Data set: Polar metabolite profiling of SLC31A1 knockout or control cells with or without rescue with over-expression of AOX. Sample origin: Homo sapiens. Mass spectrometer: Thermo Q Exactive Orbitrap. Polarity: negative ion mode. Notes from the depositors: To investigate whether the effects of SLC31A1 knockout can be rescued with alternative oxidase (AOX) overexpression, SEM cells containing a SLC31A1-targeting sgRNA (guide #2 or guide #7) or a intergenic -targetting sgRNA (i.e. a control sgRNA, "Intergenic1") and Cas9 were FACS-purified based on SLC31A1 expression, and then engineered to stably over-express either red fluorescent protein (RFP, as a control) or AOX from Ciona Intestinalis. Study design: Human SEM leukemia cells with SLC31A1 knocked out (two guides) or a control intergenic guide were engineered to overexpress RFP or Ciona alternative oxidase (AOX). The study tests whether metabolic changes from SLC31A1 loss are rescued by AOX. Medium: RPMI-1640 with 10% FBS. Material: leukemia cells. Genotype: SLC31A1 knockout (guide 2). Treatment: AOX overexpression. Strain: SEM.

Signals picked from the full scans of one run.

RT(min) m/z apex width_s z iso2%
17.87 334.734 1.0e5 9 - -
17.87 262.919 8.3e4 4 - -
17.90 164.978 1.1e6 29 - -
17.90 897.709 1.1e6 18 - -
17.90 296.920 7.2e5 25 - -
17.90 362.892 6.3e5 23 - -
17.90 654.791 5.4e5 17 - -
17.90 99.009 4.3e5 22 - -
17.90 706.784 3.5e5 19 - -
17.90 156.955 3.3e5 20 - -
17.90 739.762 3.3e5 19 - -
17.90 352.863 3.3e5 23 - -
17.90 315.402 2.7e5 6 - -
17.90 82.973 2.3e5 25 - -
17.90 628.831 2.1e5 19 - -
17.90 388.888 2.1e5 9 - -
17.90 720.769 1.7e5 12 - -
17.90 103.413 1.6e5 10 - -
17.90 400.654 1.4e5 9 - -
17.90 70.313 1.3e5 7 - -
17.90 478.858 1.2e5 31 - -
17.90 527.331 1.1e5 15 - -
17.90 555.826 1.1e5 4 - -
17.90 351.962 1.1e5 4 - -
17.90 294.770 1.1e5 8 - -
17.90 222.927 1.1e5 3 - -
17.90 188.871 1.1e5 12 - -
17.90 82.087 9.2e4 6 - -
17.90 434.857 8.8e4 7 - -
17.91 613.803 1.1e6 19 - -
17.91 526.828 7.4e5 16 - -
17.91 683.444 6.3e5 11 - -
17.91 387.879 1.6e5 15 - -
17.91 334.929 1.6e5 22 - -
17.91 683.779 1.5e5 19 3 -
17.91 590.816 1.4e5 7 - -
17.91 440.924 1.2e5 26 - -
17.91 375.870 9.4e4 8 - -
17.91 394.853 8.0e4 21 - -
17.92 96.988 1.5e6 35 - -
17.92 453.851 1.4e6 19 - -
17.92 758.760 1.4e6 20 1 19
17.92 140.978 1.3e6 37 - -
17.92 877.713 1.2e6 20 - -
17.92 230.936 1.1e6 28 - -
17.92 206.950 1.0e6 32 - -
17.92 277.925 9.9e5 22 - -
17.92 190.955 9.7e5 28 - -
17.92 82.975 9.4e5 26 - -
17.92 189.943 9.0e5 32 - -
17.92 442.865 7.2e5 18 - -
17.92 228.944 6.0e5 29 - -
17.92 983.679 5.8e5 16 - -
17.92 484.850 5.5e5 24 - -
17.92 180.926 5.2e5 23 - -
17.92 931.698 5.1e5 19 1 -
17.92 772.250 4.2e5 12 - -
17.92 111.009 3.0e5 13 - -
17.92 122.972 2.6e5 19 - -
17.92 567.832 2.1e5 11 - -
17.92 228.840 2.1e5 8 - -
17.92 182.923 1.8e5 16 - -
17.92 138.999 1.5e5 21 - -
17.92 76.200 1.3e5 9 - -
17.92 85.752 1.2e5 9 - -
17.92 229.022 1.2e5 7 - -
17.92 364.880 9.7e4 10 - -
17.92 363.887 9.0e4 19 - -
17.92 401.077 8.4e4 22 - -
17.92 611.817 7.7e4 10 - -
17.94 416.900 1.6e6 25 1 -
17.94 399.885 1.3e6 22 - -
17.94 482.871 1.1e6 25 - -
17.94 480.853 9.5e5 20 - -
17.94 256.927 7.7e5 28 - -
17.94 465.856 7.1e5 20 - -
17.94 286.891 4.2e5 19 - -
17.94 468.855 3.5e5 20 - -
17.94 698.277 1.6e5 4 - -
17.94 600.818 1.3e5 19 - -
17.94 601.806 1.3e5 11 - -
17.94 694.804 1.1e5 9 - -
17.94 187.956 1.5e6 28 - -
17.94 184.968 1.3e6 35 - -
17.94 312.915 1.0e6 28 - -
17.94 227.948 9.9e5 25 - -
17.94 825.733 9.2e5 20 1 -
17.94 507.836 8.8e5 22 - -
17.94 522.863 6.7e5 20 - -
17.94 124.002 6.7e5 19 - -
17.94 719.768 6.4e5 19 - -
17.94 739.262 6.2e5 15 - -
17.94 970.689 5.5e5 15 - -
17.94 792.247 5.1e5 16 - -
17.94 588.837 5.0e5 21 - -
17.94 402.884 4.7e5 22 - -
17.94 190.944 4.4e5 31 - -
17.94 228.941 4.0e5 28 - -
17.94 270.929 3.9e5 25 - -
17.94 246.898 3.9e5 19 - -
